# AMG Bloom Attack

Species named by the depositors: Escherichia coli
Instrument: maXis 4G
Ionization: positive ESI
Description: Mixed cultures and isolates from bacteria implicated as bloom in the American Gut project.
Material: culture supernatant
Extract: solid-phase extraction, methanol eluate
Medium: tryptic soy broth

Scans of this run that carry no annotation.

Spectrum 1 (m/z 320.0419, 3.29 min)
116.018:0.366  165.977:0.706  180.090:0.129  191.992:0.366  210.089:0.206  219.974:0.194  256.074:1.000  257.076:0.123  287.018:0.560  315.000:0.273

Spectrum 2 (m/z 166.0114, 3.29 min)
84.920:0.084  102.926:0.099  118.999:0.078  120.024:1.000  122.032:0.160  124.029:0.277  125.928:0.075  139.059:0.108  161.003:0.090  166.014:0.199

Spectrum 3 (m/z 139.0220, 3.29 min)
92.998:0.052  94.018:0.075  96.027:0.090  108.016:0.075  115.947:0.052  120.968:0.064  121.017:0.420  122.019:0.061  139.023:1.000

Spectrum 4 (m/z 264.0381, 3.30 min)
99.034:0.076  120.026:0.958  121.029:0.059  148.990:0.036  166.010:1.000  167.012:0.132  264.040:0.028

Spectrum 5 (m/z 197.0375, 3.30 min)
98.012:0.112  105.024:0.060  121.020:0.181  124.054:0.193  129.006:0.072  143.011:0.072  169.057:0.069  183.009:0.126  184.016:0.129  197.039:1.000

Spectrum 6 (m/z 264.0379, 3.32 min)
99.034:0.101  103.008:0.087  106.999:0.113  120.024:1.000  121.028:0.092  151.963:0.066  166.011:0.799  167.020:0.090  183.968:0.073  204.944:0.094

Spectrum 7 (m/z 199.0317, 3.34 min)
91.012:0.019  96.002:0.026  121.019:0.026  123.032:0.027  128.001:0.021  152.041:0.037  163.077:0.018  182.015:0.019  183.011:0.059  199.032:1.000

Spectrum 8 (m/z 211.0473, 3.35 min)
86.057:0.105  111.033:0.044  115.040:0.038  125.016:0.042  135.946:0.044  155.077:0.053  163.991:0.044  174.989:0.042  183.063:0.135  211.047:1.000

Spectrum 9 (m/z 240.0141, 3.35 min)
113.013:0.062  136.023:0.054  152.039:0.149  165.995:0.060  189.992:0.053  194.028:0.054  198.022:1.000  198.991:0.058  199.023:0.150  200.997:0.063

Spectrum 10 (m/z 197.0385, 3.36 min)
84.047:0.064  109.000:0.058  124.055:0.100  141.067:0.056  154.003:0.080  155.004:0.058  169.057:0.137  183.011:0.083  184.001:0.061  197.038:1.000

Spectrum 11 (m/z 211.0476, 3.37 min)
86.056:0.135  98.014:0.108  115.010:0.026  138.065:0.034  154.002:0.026  168.998:0.046  183.066:0.067  184.073:0.033  191.981:0.025  211.049:1.000

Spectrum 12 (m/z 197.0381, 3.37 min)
80.013:0.061  100.027:0.084  124.050:0.048  141.073:0.047  154.004:0.099  169.059:0.078  178.039:0.040  183.010:0.084  192.972:0.048  197.039:1.000

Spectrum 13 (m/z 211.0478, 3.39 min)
86.057:0.265  98.015:0.058  114.038:0.044  127.028:0.032  155.084:0.033  168.064:0.045  169.001:0.059  183.068:0.090  205.008:0.033  211.050:1.000

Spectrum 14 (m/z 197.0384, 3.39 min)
95.043:0.061  122.028:0.055  124.055:0.138  136.037:0.061  154.002:0.140  155.008:0.063  168.998:0.059  169.057:0.186  191.005:0.066  197.039:1.000

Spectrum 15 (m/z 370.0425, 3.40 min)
86.056:0.205  132.042:0.161  159.976:0.160  177.981:0.524  183.065:0.169  205.964:0.362  229.051:0.690  273.011:1.000  274.004:0.181  300.993:0.706

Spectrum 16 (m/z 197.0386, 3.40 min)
100.029:0.042  108.015:0.071  117.021:0.048  123.021:0.062  143.009:0.045  154.006:0.069  169.057:0.186  169.075:0.098  190.879:0.038  197.039:1.000

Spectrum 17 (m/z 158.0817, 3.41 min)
95.998:0.073  97.950:0.112  102.051:0.119  111.077:0.108  130.916:0.101  131.914:0.094  138.874:0.091  142.940:0.108  153.996:0.087  158.080:1.000

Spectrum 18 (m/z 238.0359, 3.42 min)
109.013:0.167  111.985:0.059  119.034:0.068  136.051:0.244  137.037:0.064  148.009:0.263  149.013:0.114  178.042:1.000  179.045:0.125  238.035:0.997

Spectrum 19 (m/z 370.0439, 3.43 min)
177.981:0.708  183.067:0.226  187.960:0.113  205.961:0.453  211.047:0.150  229.051:0.884  273.012:1.000  274.015:0.169  300.994:0.859  301.995:0.182

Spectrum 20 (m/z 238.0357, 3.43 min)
109.014:0.058  119.031:0.079  136.051:0.120  142.975:0.050  148.008:0.148  178.041:1.000  179.045:0.043  219.039:0.047  219.090:0.044  238.034:0.672

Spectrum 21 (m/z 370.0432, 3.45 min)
159.979:0.166  177.983:0.666  178.981:0.146  183.066:0.146  187.964:0.151  205.958:0.412  211.045:0.234  229.052:0.736  273.013:1.000  300.995:0.686

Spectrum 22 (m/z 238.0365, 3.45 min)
99.042:0.068  136.044:0.133  143.001:0.080  145.043:0.080  148.009:0.350  177.986:0.072  178.042:1.000  178.086:0.075  224.936:0.070  238.037:0.708

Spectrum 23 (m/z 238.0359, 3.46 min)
109.014:0.126  119.031:0.093  135.041:0.047  136.051:0.265  137.033:0.102  148.006:0.120  150.057:0.075  178.042:0.895  179.047:0.122  238.035:1.000

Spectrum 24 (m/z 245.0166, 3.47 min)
86.059:0.513  120.027:0.334  132.042:0.309  152.999:0.190  154.003:0.230  198.048:0.126  217.983:0.245  220.009:0.123  230.009:0.123  245.019:1.000

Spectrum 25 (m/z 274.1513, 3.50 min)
85.059:0.016  88.036:0.025  102.048:0.015  104.007:0.028  127.056:0.033  149.989:0.048  171.998:0.031  212.155:0.016  228.036:0.105  274.151:1.000

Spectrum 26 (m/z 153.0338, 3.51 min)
74.896:0.056  93.022:0.091  96.035:0.099  113.911:0.112  123.027:0.112  124.969:0.224  133.999:0.086  135.026:0.095  136.013:0.078  153.032:1.000

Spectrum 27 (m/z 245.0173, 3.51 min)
102.919:0.094  120.027:0.265  124.030:0.110  132.044:0.146  143.106:0.129  154.004:0.094  161.038:0.110  176.927:0.100  200.031:0.107  245.018:1.000

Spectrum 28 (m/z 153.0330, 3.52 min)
84.005:0.097  95.018:0.083  111.005:0.072  113.911:0.147  123.039:0.068  135.001:0.083  135.029:0.385  139.968:0.090  141.970:0.097  153.034:1.000

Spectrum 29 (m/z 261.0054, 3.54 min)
103.008:0.329  107.002:1.000  108.011:0.329  118.995:0.700  136.015:0.429  143.928:0.343  146.977:0.343  151.024:0.572  226.921:0.414  233.030:0.543

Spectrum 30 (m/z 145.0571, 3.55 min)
79.018:0.087  83.013:0.211  84.921:0.177  89.019:1.000  97.057:0.134  103.028:0.438  116.036:0.070  118.012:0.107  125.039:0.184  145.057:0.926

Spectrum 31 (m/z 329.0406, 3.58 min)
86.058:0.038  93.988:0.061  147.009:0.045  148.009:0.599  149.011:0.052  185.078:0.030  208.005:0.552  209.004:0.092  214.988:0.034  329.039:1.000

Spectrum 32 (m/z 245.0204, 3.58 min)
84.919:0.315  118.035:0.717  120.027:1.000  132.826:0.337  154.002:0.978  172.040:0.500  181.031:0.456  184.053:0.293  204.990:0.315  205.048:0.304

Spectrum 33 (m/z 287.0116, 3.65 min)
86.055:0.095  110.023:0.077  130.006:0.150  183.021:0.046  198.999:0.072  207.996:0.054  229.041:0.052  243.981:0.083  244.971:0.266  287.012:1.000

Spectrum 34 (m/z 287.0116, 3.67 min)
110.023:0.267  116.020:0.467  174.956:0.138  186.994:0.129  200.007:0.151  222.018:0.124  223.055:0.240  244.972:0.564  281.789:0.129  287.013:1.000

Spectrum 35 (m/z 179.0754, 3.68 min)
91.013:0.021  102.962:0.026  121.022:0.037  122.028:0.118  123.037:0.225  144.993:0.025  148.957:0.023  149.962:0.053  151.013:0.027  179.076:1.000

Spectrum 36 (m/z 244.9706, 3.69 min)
97.949:0.114  119.980:0.162  120.026:0.259  124.013:0.136  124.042:0.171  132.044:0.123  154.007:0.189  172.037:0.123  200.013:0.132  244.969:1.000

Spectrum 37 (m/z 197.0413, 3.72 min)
98.017:0.105  100.029:0.036  108.032:0.022  124.057:0.036  133.902:0.021  154.006:0.088  169.061:0.048  172.826:0.020  186.023:0.028  197.043:1.000

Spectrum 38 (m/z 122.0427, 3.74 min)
79.021:0.026  79.095:0.021  105.023:1.000  106.028:0.120  122.044:0.263

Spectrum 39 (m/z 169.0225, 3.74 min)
84.919:0.112  95.049:0.109  97.958:0.093  103.990:0.109  123.987:0.167  124.055:0.089  126.008:0.202  141.040:0.109  142.920:0.112  169.020:1.000

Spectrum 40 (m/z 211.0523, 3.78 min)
86.059:0.137  98.016:0.087  114.041:0.070  138.053:0.024  138.069:0.028  154.003:0.050  168.050:0.025  183.069:0.053  194.032:0.024  211.052:1.000

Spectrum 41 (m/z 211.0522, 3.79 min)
86.044:0.038  86.058:0.168  98.016:0.061  127.031:0.031  139.069:0.025  149.006:0.025  154.011:0.219  166.054:0.029  183.069:0.080  211.052:1.000

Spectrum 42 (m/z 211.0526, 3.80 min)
86.061:0.107  98.018:0.112  127.064:0.024  138.074:0.031  154.012:0.046  156.055:0.025  158.940:0.025  183.070:0.067  201.011:0.024  211.053:1.000

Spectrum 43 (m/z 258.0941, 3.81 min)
84.045:0.069  86.058:0.678  110.028:0.033  127.054:0.207  132.045:1.000  133.047:0.093  136.016:0.051  197.044:0.040  212.107:0.094  258.098:0.062

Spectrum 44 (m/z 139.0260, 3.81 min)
109.027:0.287  113.022:0.062  115.929:0.040  119.013:0.065  121.019:0.164  122.026:0.062  139.027:1.000

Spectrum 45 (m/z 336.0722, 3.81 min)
118.998:0.086  122.992:0.178  136.016:1.000  137.019:0.098  155.077:0.120  164.982:0.366  182.004:0.426  183.002:0.114  290.028:0.083  336.075:0.086

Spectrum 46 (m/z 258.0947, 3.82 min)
86.058:0.789  87.060:0.044  127.056:0.184  132.019:0.027  132.045:1.000  133.047:0.056  136.023:0.030  212.104:0.059  258.095:0.030

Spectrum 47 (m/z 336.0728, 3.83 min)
85.067:0.073  95.040:0.042  102.040:0.051  122.989:0.152  136.015:0.592  155.068:0.056  164.983:0.464  182.001:1.000  183.006:0.044  290.093:0.059

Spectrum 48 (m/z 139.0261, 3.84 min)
78.985:0.084  95.025:0.084  97.023:0.060  110.037:0.097  121.021:0.157  121.045:0.076  122.025:0.100  139.025:1.000

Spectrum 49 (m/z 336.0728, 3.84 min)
84.044:0.139  122.987:0.103  136.017:1.000  137.017:0.094  162.997:0.086  164.982:0.297  182.001:0.867  244.028:0.089  280.073:0.122  317.957:0.086

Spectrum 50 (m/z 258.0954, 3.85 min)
86.059:0.792  127.058:0.287  132.045:1.000  133.046:0.131  189.979:0.115  198.047:0.122  199.053:0.109  215.796:0.153  219.933:0.106  227.997:0.100

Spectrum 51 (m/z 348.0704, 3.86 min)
102.012:0.227  148.960:0.180  165.987:0.324  238.117:0.223  239.119:0.183  241.938:0.144  284.102:1.000  285.103:0.158  303.790:0.126  306.971:0.130

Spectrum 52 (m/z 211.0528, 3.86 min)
86.056:0.100  98.007:0.054  114.044:0.054  138.066:0.092  139.067:0.047  152.997:0.039  154.009:0.113  155.085:0.055  183.066:0.096  211.054:1.000

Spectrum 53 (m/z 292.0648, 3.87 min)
93.017:0.025  103.009:0.046  120.029:0.975  121.035:0.025  127.056:0.144  130.990:0.036  135.952:0.026  148.996:0.040  166.014:1.000  167.018:0.090

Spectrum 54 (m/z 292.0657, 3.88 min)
103.011:0.043  107.006:0.028  120.029:0.907  121.031:0.076  127.057:0.125  130.993:0.054  148.996:0.033  166.015:1.000  167.019:0.081  292.062:0.032

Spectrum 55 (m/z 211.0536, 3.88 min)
86.057:0.083  98.019:0.218  114.043:0.050  138.066:0.059  150.009:0.034  154.007:0.145  168.003:0.050  178.983:0.044  183.070:0.139  211.053:1.000

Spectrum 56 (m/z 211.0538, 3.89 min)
86.060:0.151  98.017:0.024  114.041:0.040  138.066:0.034  143.935:0.033  153.002:0.034  154.006:0.044  155.089:0.031  183.071:0.073  211.054:1.000

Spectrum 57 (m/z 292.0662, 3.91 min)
82.944:0.046  119.996:0.056  120.029:0.826  127.059:0.185  131.005:0.054  166.014:1.000  176.189:0.076  176.872:0.044  237.985:0.063  242.981:0.050

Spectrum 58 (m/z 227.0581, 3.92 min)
119.035:0.065  121.022:0.095  138.975:0.026  139.027:0.103  141.034:0.024  142.018:0.029  186.888:0.034  197.026:0.038  212.024:0.024  227.058:1.000

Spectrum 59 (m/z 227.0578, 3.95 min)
79.020:0.052  99.903:0.073  116.931:0.055  121.028:0.159  139.026:0.055  141.010:0.080  142.995:0.093  184.034:0.055  211.016:0.061  227.060:1.000

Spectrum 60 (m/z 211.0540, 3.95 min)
86.062:0.170  98.014:0.067  114.036:0.158  138.068:0.101  172.875:0.042  178.954:0.054  183.065:0.096  193.077:0.044  194.997:0.044  211.052:1.000

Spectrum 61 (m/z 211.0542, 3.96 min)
86.062:0.219  87.064:0.039  98.017:0.060  114.043:0.039  139.049:0.044  154.011:0.071  156.083:0.036  183.071:0.161  186.994:0.045  211.055:1.000

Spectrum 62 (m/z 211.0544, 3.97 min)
84.924:0.102  86.057:0.141  98.020:0.100  141.044:0.065  154.004:0.142  155.012:0.078  171.002:0.065  183.069:0.185  209.011:0.074  211.053:1.000

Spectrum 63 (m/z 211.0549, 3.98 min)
86.059:0.282  98.000:0.033  98.016:0.141  114.048:0.048  138.068:0.053  150.975:0.033  155.005:0.047  183.063:0.032  183.080:0.033  211.054:1.000

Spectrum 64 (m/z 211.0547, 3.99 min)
78.889:0.040  86.062:0.090  98.017:0.129  123.062:0.055  125.019:0.040  154.008:0.070  171.011:0.038  183.077:0.081  194.035:0.048  211.054:1.000

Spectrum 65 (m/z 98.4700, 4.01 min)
80.944:0.177  86.969:0.685  87.986:0.123  95.967:1.000  96.968:0.172

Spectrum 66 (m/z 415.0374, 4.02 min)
91.013:0.027  107.041:0.068  110.997:0.027  117.019:0.028  119.035:1.000  120.039:0.102  129.002:0.041  135.022:0.165  281.019:0.020

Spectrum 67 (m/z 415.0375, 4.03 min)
91.015:0.024  107.040:0.069  119.035:1.000  120.038:0.113  133.008:0.033  135.024:0.186  136.028:0.020

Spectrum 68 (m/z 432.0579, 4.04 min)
107.041:0.064  115.005:0.056  119.034:1.000  120.038:0.090  129.001:0.053  135.025:0.276  136.020:0.047  281.020:0.057  387.046:0.054  415.042:0.085

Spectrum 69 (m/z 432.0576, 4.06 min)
74.901:0.094  119.035:1.000  128.997:0.175  133.006:0.126  135.022:0.214  165.074:0.105  176.946:0.111  281.023:0.152  330.876:0.114  415.036:0.137

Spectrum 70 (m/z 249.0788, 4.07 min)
84.925:0.106  99.001:0.099  148.951:0.103  149.982:0.132  168.981:0.088  206.924:0.154  212.969:0.095  225.034:0.099  225.988:0.143  249.079:1.000

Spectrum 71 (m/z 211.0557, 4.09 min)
86.061:0.156  98.020:0.077  114.042:0.087  115.959:0.034  138.069:0.137  154.009:0.195  155.015:0.024  183.077:0.028  195.032:0.050  211.055:1.000

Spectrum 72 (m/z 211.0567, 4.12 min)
86.061:0.128  98.018:0.044  114.042:0.061  138.067:0.091  154.008:0.228  155.013:0.035  159.950:0.040  166.000:0.035  194.043:0.043  211.057:1.000

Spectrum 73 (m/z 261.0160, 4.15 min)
97.952:0.128  107.007:0.162  110.026:0.136  136.019:0.426  136.057:0.149  146.959:0.157  152.973:0.115  167.021:0.128  213.996:0.145  261.019:1.000

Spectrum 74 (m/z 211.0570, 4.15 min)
86.060:0.225  110.016:0.031  114.047:0.080  115.957:0.041  138.070:0.101  148.884:0.039  154.009:0.109  164.041:0.032  183.075:0.061  211.055:1.000

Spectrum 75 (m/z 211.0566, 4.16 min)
86.060:0.249  98.020:0.171  126.076:0.041  137.015:0.044  138.065:0.047  154.012:0.181  155.088:0.042  183.073:0.082  194.035:0.062  211.057:1.000

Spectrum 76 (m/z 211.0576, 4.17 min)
86.061:0.122  90.910:0.039  98.016:0.108  110.001:0.036  114.045:0.054  138.070:0.067  147.939:0.034  154.011:0.168  183.076:0.054  211.057:1.000

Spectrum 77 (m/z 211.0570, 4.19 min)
86.060:0.214  98.018:0.086  100.038:0.064  109.048:0.049  138.071:0.061  154.009:0.140  166.063:0.057  183.072:0.129  186.989:0.059  211.057:1.000

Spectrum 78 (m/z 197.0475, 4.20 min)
98.020:0.135  117.887:0.044  124.061:0.121  141.079:0.077  153.992:0.040  154.011:0.144  160.915:0.041  169.067:0.110  177.953:0.034  197.047:1.000

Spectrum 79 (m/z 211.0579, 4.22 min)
86.062:0.135  87.060:0.022  98.021:0.062  114.039:0.027  127.033:0.032  154.008:0.035  155.009:0.027  183.072:0.095  197.046:0.024  211.057:1.000

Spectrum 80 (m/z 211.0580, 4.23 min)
84.928:0.034  86.063:0.076  98.017:0.103  138.072:0.049  154.011:0.194  155.088:0.024  161.947:0.025  183.079:0.036  186.994:0.025  211.057:1.000

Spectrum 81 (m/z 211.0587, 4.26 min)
86.059:0.117  98.023:0.078  127.034:0.072  140.014:0.041  153.003:0.045  154.011:0.045  182.834:0.045  183.073:0.114  187.000:0.038  211.058:1.000

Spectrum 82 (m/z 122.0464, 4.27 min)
103.013:0.021  105.027:1.000  106.033:0.028  107.987:0.030  122.046:0.319

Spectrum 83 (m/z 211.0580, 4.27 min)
86.061:0.183  98.018:0.072  126.025:0.027  137.010:0.039  138.068:0.026  154.012:0.054  164.945:0.031  183.072:0.080  187.000:0.042  211.058:1.000

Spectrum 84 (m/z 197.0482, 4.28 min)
98.020:0.145  99.023:0.030  124.063:0.028  125.059:0.026  152.050:0.031  154.014:0.078  169.066:0.132  170.063:0.025  186.998:0.025  197.049:1.000

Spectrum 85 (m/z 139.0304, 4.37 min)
80.011:0.087  97.023:0.077  109.032:0.090  110.012:0.051  116.977:0.058  121.026:0.112  123.014:0.074  139.030:1.000

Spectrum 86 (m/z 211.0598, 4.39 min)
86.062:0.041  98.020:0.089  111.994:0.031  124.025:0.045  138.069:0.062  154.018:0.027  155.092:0.030  183.074:0.128  194.037:0.042  211.059:1.000

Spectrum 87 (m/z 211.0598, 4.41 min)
86.061:0.179  98.022:0.070  114.045:0.043  137.997:0.028  153.004:0.037  154.012:0.064  179.931:0.032  183.077:0.104  204.951:0.032  211.060:1.000

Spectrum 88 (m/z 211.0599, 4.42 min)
86.063:0.093  98.023:0.105  124.021:0.047  138.073:0.133  154.016:0.075  155.018:0.048  166.056:0.047  167.076:0.064  183.077:0.280  211.060:1.000

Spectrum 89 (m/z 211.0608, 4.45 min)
86.063:0.165  115.009:0.031  120.926:0.030  126.076:0.038  138.074:0.043  154.013:0.057  177.027:0.035  183.078:0.154  194.027:0.026  211.059:1.000

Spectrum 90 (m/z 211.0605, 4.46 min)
86.062:0.119  87.065:0.040  98.020:0.061  138.077:0.042  143.934:0.028  154.014:0.086  155.100:0.021  161.946:0.022  183.075:0.061  211.060:1.000

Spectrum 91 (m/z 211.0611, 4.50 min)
86.062:0.148  98.020:0.146  114.047:0.081  138.072:0.064  154.009:0.068  168.014:0.044  183.077:0.118  184.079:0.041  194.038:0.054  211.061:1.000

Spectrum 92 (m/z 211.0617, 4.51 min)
86.063:0.231  110.019:0.037  123.051:0.046  138.071:0.054  153.002:0.060  154.013:0.059  155.014:0.063  167.088:0.043  183.079:0.149  211.060:1.000

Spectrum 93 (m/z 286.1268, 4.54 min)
85.068:0.108  86.062:0.867  110.015:0.079  116.028:0.171  132.049:1.000  133.055:0.171  133.967:0.089  182.963:0.079  194.911:0.082  245.028:0.089

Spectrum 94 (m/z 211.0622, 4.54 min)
86.062:0.285  98.020:0.090  114.044:0.124  138.073:0.043  139.074:0.059  143.941:0.065  154.009:0.057  184.076:0.093  200.952:0.040  211.061:1.000

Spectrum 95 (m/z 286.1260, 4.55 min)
85.070:0.062  86.062:1.000  126.000:0.060  132.050:0.812  133.060:0.136  155.086:0.112  168.000:0.064  213.828:0.060  239.932:0.058  240.143:0.070

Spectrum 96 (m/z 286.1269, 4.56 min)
85.069:0.122  86.062:0.377  87.065:0.057  95.048:0.094  110.030:0.157  115.007:0.061  132.049:1.000  155.076:0.078  263.815:0.063  286.125:0.098

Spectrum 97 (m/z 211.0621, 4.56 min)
81.013:0.023  86.062:0.119  98.020:0.041  127.035:0.020  138.073:0.023  154.009:0.023  168.068:0.023  177.991:0.020  183.075:0.044  211.062:1.000

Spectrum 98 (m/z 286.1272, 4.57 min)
86.062:0.372  107.006:0.067  120.046:0.086  132.050:1.000  155.082:0.295  181.071:0.074  197.054:0.067  218.933:0.079  240.143:0.086  256.997:0.084

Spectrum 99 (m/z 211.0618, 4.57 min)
86.062:0.256  98.022:0.102  111.038:0.037  136.987:0.032  154.013:0.050  167.091:0.042  168.021:0.053  182.940:0.043  183.079:0.090  211.063:1.000

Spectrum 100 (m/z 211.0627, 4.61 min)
86.062:0.266  98.020:0.033  126.990:0.031  135.916:0.032  138.008:0.032  138.076:0.053  154.016:0.041  183.080:0.031  209.073:0.031  211.063:1.000

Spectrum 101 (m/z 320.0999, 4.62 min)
81.038:0.036  120.034:0.920  121.037:0.115  155.080:0.086  166.021:1.000  210.820:0.046  252.029:0.051  256.052:0.035  261.028:0.026  316.973:0.026

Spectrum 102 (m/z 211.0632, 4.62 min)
86.060:0.064  87.060:0.058  98.023:0.184  114.048:0.064  138.075:0.074  154.018:0.062  168.015:0.045  169.013:0.050  183.078:0.180  211.063:1.000

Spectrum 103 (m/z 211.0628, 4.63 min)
86.063:0.117  98.023:0.125  109.970:0.038  114.044:0.085  115.912:0.049  138.076:0.031  139.052:0.036  154.014:0.062  154.981:0.040  211.064:1.000

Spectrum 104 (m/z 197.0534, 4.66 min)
83.016:0.051  86.920:0.049  98.023:0.165  120.042:0.057  125.023:0.053  133.912:0.051  154.015:0.161  155.020:0.156  169.074:0.130  197.053:1.000

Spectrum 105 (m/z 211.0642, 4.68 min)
86.063:0.229  87.068:0.036  98.022:0.083  138.074:0.038  140.094:0.022  143.067:0.025  154.011:0.055  183.081:0.089  194.040:0.027  211.063:1.000

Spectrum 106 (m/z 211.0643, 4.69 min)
84.929:0.050  86.065:0.177  97.036:0.043  114.048:0.047  138.072:0.113  154.017:0.157  176.960:0.052  182.835:0.062  183.081:0.083  211.064:1.000

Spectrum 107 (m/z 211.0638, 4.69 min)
86.064:0.118  97.965:0.022  98.023:0.134  114.046:0.036  127.037:0.026  138.074:0.030  155.051:0.031  183.083:0.052  196.999:0.047  211.064:1.000

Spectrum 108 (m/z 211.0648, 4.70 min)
83.943:0.027  86.063:0.143  98.023:0.047  114.043:0.053  127.042:0.026  140.089:0.028  154.004:0.038  154.042:0.046  184.077:0.033  211.063:1.000

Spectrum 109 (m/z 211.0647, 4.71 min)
86.061:0.117  97.027:0.046  97.929:0.033  98.019:0.045  114.050:0.074  154.013:0.033  165.079:0.035  167.093:0.046  183.081:0.068  211.064:1.000

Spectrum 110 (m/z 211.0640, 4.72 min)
76.910:0.026  86.064:0.101  88.081:0.027  138.078:0.028  153.008:0.035  154.019:0.092  155.098:0.028  183.059:0.035  183.078:0.078  211.064:1.000

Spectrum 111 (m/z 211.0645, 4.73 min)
86.063:0.119  98.025:0.049  125.031:0.021  137.988:0.028  153.008:0.017  154.013:0.041  167.094:0.019  168.012:0.017  183.075:0.063  211.065:1.000

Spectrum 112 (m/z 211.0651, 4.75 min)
86.064:0.104  87.068:0.065  114.048:0.065  138.076:0.050  153.998:0.042  154.018:0.055  155.096:0.065  166.927:0.041  183.080:0.170  211.064:1.000

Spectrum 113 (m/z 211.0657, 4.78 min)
83.055:0.021  84.927:0.017  86.065:0.147  151.005:0.016  155.021:0.017  168.071:0.020  181.995:0.017  183.079:0.059  192.972:0.021  211.066:1.000

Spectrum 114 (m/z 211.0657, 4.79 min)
86.064:0.398  98.023:0.206  114.048:0.043  127.044:0.042  143.942:0.052  147.899:0.048  150.007:0.042  154.017:0.057  183.086:0.088  211.063:1.000

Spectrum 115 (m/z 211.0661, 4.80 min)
86.062:0.155  98.023:0.059  116.932:0.043  138.075:0.156  148.005:0.044  152.957:0.050  153.008:0.060  154.020:0.077  166.064:0.044  211.065:1.000

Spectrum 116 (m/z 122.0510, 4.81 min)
79.026:0.028  81.001:0.036  88.978:0.029  103.017:0.040  105.030:1.000  106.035:0.063  122.052:0.179

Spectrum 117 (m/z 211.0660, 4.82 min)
86.067:0.115  98.023:0.055  114.053:0.063  138.074:0.040  138.094:0.037  141.053:0.043  182.059:0.041  183.078:0.052  193.128:0.036  211.066:1.000

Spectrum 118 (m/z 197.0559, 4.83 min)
84.007:0.029  98.027:0.121  99.044:0.032  125.929:0.032  141.086:0.075  153.004:0.031  154.016:0.125  155.023:0.039  169.066:0.100  197.057:1.000
